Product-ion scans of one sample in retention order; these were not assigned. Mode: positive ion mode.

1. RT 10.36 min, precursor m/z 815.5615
mz,intensity
815.5624,999
692.6567,250
693.6610,98
184.0748,76
686.6105,75
298.2758,35
148.9963,30
687.6273,29
685.6183,29
671.6008,25
693.5815,25
280.2641,24
389.2589,21
563.3764,21
183.0395,20
117.0908,19
679.4617,19
186.1234,18
674.6417,17
447.2923,17
812.6097,16
813.6122,16
672.6026,15
629.5688,13
688.6266,13
185.0707,12
262.2559,11
694.6667,11

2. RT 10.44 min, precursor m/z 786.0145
mz,intensity
786.0164,999
659.5989,465
184.0738,439
660.5994,234
657.5780,187
658.5911,70
263.2312,54
183.0444,51
662.6089,50
397.3671,48
661.6053,46
763.0185,44
664.6320,42
201.0551,34
762.5032,32
261.2195,32
137.1332,27
261.1693,24
782.5798,24
109.1008,23
337.2755,23
475.2804,22
81.0693,22
599.5070,21
685.5970,21

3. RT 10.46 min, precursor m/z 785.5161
mz,intensity
785.5154,999
659.6002,312
184.0732,195
660.6024,157
657.5875,99
658.5902,59
762.5192,43
763.0249,39
397.3671,37
661.6030,33
662.6078,29
183.0418,27
263.2333,23
261.2209,18

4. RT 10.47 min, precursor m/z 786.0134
mz,intensity
786.0156,999
659.5952,423
184.0723,219
660.6026,185
658.5875,102
657.5787,78
183.0405,49
661.6041,46
261.2225,45
664.6243,43
397.3673,36
662.6156,35
763.0070,32
533.3434,31
762.5278,25
475.2836,23
660.4966,21
686.5928,20
601.5114,19
263.2312,19
337.2717,19

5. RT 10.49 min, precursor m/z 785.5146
mz,intensity
785.5137,999
659.5992,386
184.0743,228
660.6041,158
657.5831,136
183.0416,49
661.6009,43
658.5912,36
762.5046,31
664.6257,31
397.3687,25
261.2215,25
601.5211,21
662.6179,21
337.2693,21
658.5483,20
763.0005,20
111.1169,20
149.1340,20
87.0493,18

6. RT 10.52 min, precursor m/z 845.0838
mz,intensity
845.0853,999
843.5703,92
841.6523,80
842.6514,42
184.0717,29
715.6369,25
659.5977,24
841.5944,22
843.5003,21
660.6062,21
679.4550,20
657.5804,19
842.5884,18
447.2881,17
843.3732,17
563.3676,14
99.0781,14
737.5044,14
718.6882,13

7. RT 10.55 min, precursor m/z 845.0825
mz,intensity
845.0836,999
843.5719,91
841.6480,42
659.5947,29
715.6429,22
679.4585,18
184.0722,15
842.6475,15
389.2510,14
447.3013,13
795.5445,13
563.3851,12
505.3296,12
149.0000,12
657.5996,11
117.0908,11
842.5659,11
561.3760,10
737.4966,10
658.5922,10

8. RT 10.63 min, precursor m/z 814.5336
mz,intensity
814.5345,999
692.6600,210
685.6191,173
686.6166,116
693.6421,51
184.0722,45
687.6199,39
671.5997,30
87.0454,28
298.2718,26
591.3760,25
791.5409,24
812.6102,24
693.5840,22
349.3417,20
649.4274,19
688.6204,18
423.3886,17
417.2344,16
674.6427,15
792.0413,14

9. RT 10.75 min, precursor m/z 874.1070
mz,intensity
874.1071,999
872.5973,72
686.6243,22
563.3754,21
737.5010,20
157.1033,17
447.2944,17
679.4687,17
621.4160,16
389.2523,16

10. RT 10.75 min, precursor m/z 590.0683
mz,intensity
590.0671,999
587.5502,107
558.0154,47

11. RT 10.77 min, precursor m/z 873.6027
mz,intensity
873.6035,999
685.6108,19
563.3823,18
686.6249,15
505.3393,14
853.5825,13
244.1674,13
175.1350,12
447.2954,12
389.2560,12
843.5369,12

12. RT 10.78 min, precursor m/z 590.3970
mz,intensity
590.4018,999
587.5521,80

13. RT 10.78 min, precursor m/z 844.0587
mz,intensity
844.0571,999
840.6446,95
714.6378,58
841.6491,56
715.6394,53
337.1722,29
533.3378,29
650.4307,27
659.5984,25
820.5429,24
148.9965,24
475.2813,23
200.1275,22
591.3689,22
417.2452,19
87.0445,19
649.4084,19
716.6409,19
707.4521,18
657.5861,16

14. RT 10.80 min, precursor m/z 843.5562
mz,intensity
843.5557,999
840.6458,86
841.6487,68
714.6394,68
715.6447,32
659.5983,27
184.0687,25
200.1187,25
707.4583,24
475.2945,21
841.5784,19
820.5457,18
305.2477,17
597.4952,15
81.0311,13
591.3537,13
229.1436,13
841.0820,13
660.5828,12

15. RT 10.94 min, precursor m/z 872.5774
mz,intensity
872.5763,999
685.6135,38
533.3243,35
475.2921,31
850.5792,30
765.5016,27
707.4565,19
417.2500,17
870.1077,16
591.3754,15

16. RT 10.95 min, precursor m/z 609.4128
mz,intensity
609.4117,999
297.2893,50
310.3112,46
607.5418,42
280.2611,40
281.2621,38

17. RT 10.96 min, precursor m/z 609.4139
mz,intensity
609.4125,999
310.3122,48
607.5316,46
563.5468,43
282.3115,41
389.2563,41
280.2686,38

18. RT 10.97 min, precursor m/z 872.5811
mz,intensity
872.5778,999
591.3638,30
475.2871,27
685.6082,23
707.4552,20
849.5933,18
850.5789,17
649.4115,17
686.6215,15
417.2441,14

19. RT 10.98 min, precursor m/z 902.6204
mz,intensity
902.6229,999
505.3304,30
389.2543,20
563.3854,15

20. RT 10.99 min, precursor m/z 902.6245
mz,intensity
902.6240,999
737.4962,28
679.4694,20
447.2865,20
621.4206,20
505.3303,16

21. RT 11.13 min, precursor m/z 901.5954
mz,intensity
901.5965,999
533.3193,21
475.2862,20
200.1298,18
766.5009,17
157.1227,17
649.4084,16
591.3674,16
878.5649,16
881.5942,16
823.5438,14
899.6343,13
707.4722,13
899.1209,13

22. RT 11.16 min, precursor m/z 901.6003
mz,intensity
901.5996,999
591.3770,32
475.2915,25
650.4156,21
417.2424,19
649.4172,17
533.3358,16
899.6069,14

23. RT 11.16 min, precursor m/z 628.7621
mz,intensity
628.7581,999
625.3107,40
625.3998,39
409.2734,38
625.0338,34
447.2972,33

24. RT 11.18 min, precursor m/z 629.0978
mz,intensity
629.0941,999
467.3010,34
626.2963,25

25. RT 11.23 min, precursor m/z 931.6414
mz,intensity
931.6447,999
186.1269,27
679.4645,21
563.3882,19
157.1029,17

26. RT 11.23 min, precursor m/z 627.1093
mz,intensity
624.0349,999
624.3841,191
542.0107,139
625.0458,114
623.0302,85
625.3149,70
541.0114,67
625.3698,65
409.2656,60
505.3282,57
190.9050,56
613.0856,53
625.5139,46

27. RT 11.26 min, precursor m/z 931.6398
mz,intensity
931.6367,999
929.1373,29
649.4144,24
737.5009,22
447.2915,21
707.4587,20
117.0868,20
929.6304,20

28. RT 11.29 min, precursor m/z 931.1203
mz,intensity
931.1230,999
533.3318,21
649.4158,19
117.0914,17
765.5023,17
200.1223,16
99.0836,15
928.1453,15
87.0449,15

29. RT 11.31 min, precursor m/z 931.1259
mz,intensity
931.1226,999
928.6447,33
87.0422,25
649.4143,22
417.2549,21
533.3334,21
200.1211,18
907.6269,15
591.3667,15
765.4870,15
475.2977,14
823.5402,14
707.4626,13

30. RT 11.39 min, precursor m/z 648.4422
mz,intensity
648.4418,999
389.2668,26

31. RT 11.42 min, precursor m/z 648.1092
mz,intensity
648.1071,999
438.2870,41
337.1046,24
389.2433,22
371.2620,18

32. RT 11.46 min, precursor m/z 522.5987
mz,intensity
522.5986,999
381.3268,37

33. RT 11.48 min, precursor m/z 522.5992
mz,intensity
522.6001,999
521.3127,36

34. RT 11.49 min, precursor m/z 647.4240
mz,intensity
647.4221,999
632.0858,54
389.2584,50
632.4204,42
467.3098,39
447.2838,35

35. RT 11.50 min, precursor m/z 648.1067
mz,intensity
648.1052,999
632.0876,28
438.2804,11
389.2541,11
632.4184,10
467.3190,10
467.8083,10
337.1112,9
633.0876,9

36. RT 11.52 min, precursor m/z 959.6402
mz,intensity
959.6421,999
957.6548,35
200.1222,31
533.3378,25
206.1428,25
233.1696,22
765.5036,21

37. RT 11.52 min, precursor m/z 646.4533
mz,intensity
632.0845,999
632.4063,836
621.4187,707
467.3175,646
506.3449,625
447.2919,584
380.2603,537
533.3275,517

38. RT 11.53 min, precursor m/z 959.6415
mz,intensity
959.6389,999
533.3215,23
417.2512,21
957.1582,20

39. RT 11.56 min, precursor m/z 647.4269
mz,intensity
647.4260,999
632.4300,90
632.0831,66
632.7651,54
621.4213,44
505.3311,43

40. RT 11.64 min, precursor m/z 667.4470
mz,intensity
667.4502,999
652.1141,35

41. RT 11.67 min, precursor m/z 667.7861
mz,intensity
667.7880,999
651.4306,35
652.1065,31
651.7650,30
380.2495,19

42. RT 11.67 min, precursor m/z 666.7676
mz,intensity
666.7697,999
651.7725,45

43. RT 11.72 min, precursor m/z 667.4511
mz,intensity
667.4515,999
651.4359,34
651.7770,17
380.2473,12
175.1362,12
452.2863,12
351.2248,11
117.0897,11
417.2484,10
438.2873,10
371.2395,10
467.3037,10
389.2511,9
452.7809,9
429.2725,9

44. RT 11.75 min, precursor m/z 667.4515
mz,intensity
667.4528,999
651.4368,17
389.2529,17
651.7740,14
510.5508,13
496.3262,10
466.8059,9
496.8382,8
505.3380,8
665.3889,8

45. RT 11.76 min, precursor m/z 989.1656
mz,intensity
989.1623,999
988.6602,760

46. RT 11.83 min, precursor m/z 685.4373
mz,intensity
685.4374,999

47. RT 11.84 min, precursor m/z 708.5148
mz,intensity
607.3925,999
663.4554,986
551.3280,944
495.2652,693
608.3977,500
664.4590,469
552.3362,379
496.2722,280
553.3331,110
439.2023,102
665.4683,92
609.3918,58
708.5167,57
706.1328,39
705.8000,35

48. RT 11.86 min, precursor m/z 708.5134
mz,intensity
607.3929,999
551.3289,915
663.4549,807
495.2699,604
608.3959,425
664.4604,359
552.3336,293
496.2712,189
439.2044,105
665.4571,86
609.4018,85
553.3292,68
705.8012,57
551.2609,43
705.4633,40
706.1235,37

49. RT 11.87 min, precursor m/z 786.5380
mz,intensity
124.0872,999
125.0835,308
607.3948,116
123.0924,101
551.3312,85
663.4586,77
495.2646,62
608.3963,59
552.3370,49
127.0874,43
783.5289,32
784.2180,31

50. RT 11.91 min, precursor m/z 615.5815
mz,intensity
615.5811,999
612.4100,23

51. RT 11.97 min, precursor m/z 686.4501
mz,intensity
686.4508,999
670.7846,44
671.4611,31
671.1153,30
409.2664,25
389.2555,18
615.5065,18
683.3850,17

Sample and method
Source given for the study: food metagenome
MS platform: maXis
Extract: ethanol-water
Material: food
Method: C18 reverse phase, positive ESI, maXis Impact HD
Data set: GFOP - Food - Plate1-26;28
